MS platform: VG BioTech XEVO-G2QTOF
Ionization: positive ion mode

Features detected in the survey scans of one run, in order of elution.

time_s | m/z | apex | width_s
524 | 227.203 | 1.5e2 | 3
524 | 297.243 | 2.4e2 | 9
524 | 156.993 | 1.8e2 | 4
524 | 142.121 | 1.6e2 | 3
524 | 140.997 | 1.6e2 | 5
524 | 500.338 | 1.4e2 | 1
524 | 329.250 | 1.3e2 | 2
525 | 437.265 | 3.6e2 | 2
525 | 355.106 | 2.3e2 | 3
525 | 186.981 | 2.3e2 | 3
525 | 524.270 | 1.6e2 | 4
525 | 171.149 | 1.6e2 | 2
525 | 455.276 | 2.8e2 | 1
525 | 130.051 | 1.9e2 | 3
525 | 449.117 | 1.4e2 | 3
526 | 130.047 | 1.8e2 | 2
526 | 449.100 | 2.1e2 | 2
526 | 160.095 | 1.6e2 | 5
526 | 130.006 | 2.1e2 | 1
526 | 223.063 | 1.3e2 | 4
526 | 188.956 | 1.8e2 | 3
526 | 113.013 | 1.5e2 | 2
526 | 165.981 | 1.3e2 | 3
527 | 140.993 | 1.8e2 | 5
527 | 509.179 | 1.6e2 | 2
527 | 182.959 | 1.5e2 | 4
527 | 85.077 | 1.3e2 | 1
527 | 224.162 | 4.7e2 | 9
527 | 284.907 | 1.7e2 | 1
528 | 190.950 | 1.5e2 | 2
528 | 130.050 | 2.5e2 | 1
528 | 128.106 | 1.7e2 | 2
528 | 147.932 | 1.6e2 | 2
528 | 158.116 | 1.3e2 | 2
528 | 139.990 | 2.2e2 | 2
528 | 149.930 | 1.8e2 | 5
528 | 329.246 | 1.5e2 | 2
528 | 176.092 | 1.6e2 | 1
529 | 227.196 | 1.8e2 | 1
529 | 130.965 | 1.3e2 | 5
529 | 147.930 | 2.9e2 | 4
529 | 94.044 | 1.9e2 | 1
529 | 281.244 | 1.3e2 | 3
529 | 141.983 | 2.9e2 | 4
529 | 355.100 | 1.9e2 | 4
529 | 190.956 | 1.7e2 | 5
529 | 509.170 | 1.3e2 | 4
530 | 111.521 | 3.9e2 | 9
531 | 110.021 | 2.8e2 | 3
531 | 157.999 | 2.7e2 | 6
531 | 279.237 | 1.9e2 | 3
531 | 101.073 | 1.4e2 | 2
531 | 112.518 | 2.3e2 | 3
531 | 142.120 | 1.7e2 | 6
531 | 381.077 | 1.7e2 | 3
532 | 131.534 | 2.3e2 | 3
532 | 160.096 | 2.4e2 | 3
532 | 91.502 | 2.0e2 | 7
532 | 648.204 | 2.7e2 | 4
532 | 295.223 | 1.7e2 | 3
532 | 130.047 | 1.6e2 | 1
532 | 527.190 | 2.1e2 | 2
533 | 279.230 | 3.4e2 | 2
533 | 281.249 | 2.1e2 | 3
533 | 449.107 | 1.9e2 | 5
533 | 112.521 | 1.3e2 | 2
533 | 91.506 | 1.6e2 | 2
533 | 225.194 | 1.4e2 | 2
533 | 139.987 | 3.9e2 | 13
533 | 335.196 | 1.5e2 | 3
533 | 158.985 | 1.4e2 | 1
533 | 195.994 | 1.2e2 | 2
534 | 171.146 | 1.3e2 | 3
534 | 297.251 | 1.8e2 | 1
534 | 527.198 | 1.6e2 | 2
534 | 353.209 | 1.4e2 | 4
534 | 171.151 | 1.2e2 | 3
534 | 140.993 | 1.4e2 | 5
534 | 160.981 | 1.3e2 | 2
534 | 295.227 | 1.2e2 | 2
535 | 188.962 | 1.4e2 | 2
535 | 297.239 | 2.5e2 | 3
535 | 142.123 | 2.4e2 | 3
535 | 186.977 | 1.8e2 | 2
535 | 112.517 | 2.8e2 | 1
536 | 156.989 | 1.6e2 | 5
536 | 158.961 | 2.9e2 | 3
536 | 148.061 | 1.6e2 | 5
536 | 277.219 | 1.3e2 | 1
536 | 279.226 | 2.0e2 | 3
536 | 147.930 | 1.4e2 | 2
536 | 227.196 | 1.2e2 | 2
537 | 165.982 | 2.0e2 | 1
537 | 188.957 | 1.7e2 | 2
537 | 213.186 | 2.1e2 | 4
537 | 171.147 | 1.7e2 | 1
537 | 223.986 | 1.7e2 | 4
537 | 381.084 | 1.5e2 | 2
537 | 128.106 | 1.3e2 | 3
537 | 227.203 | 1.3e2 | 3
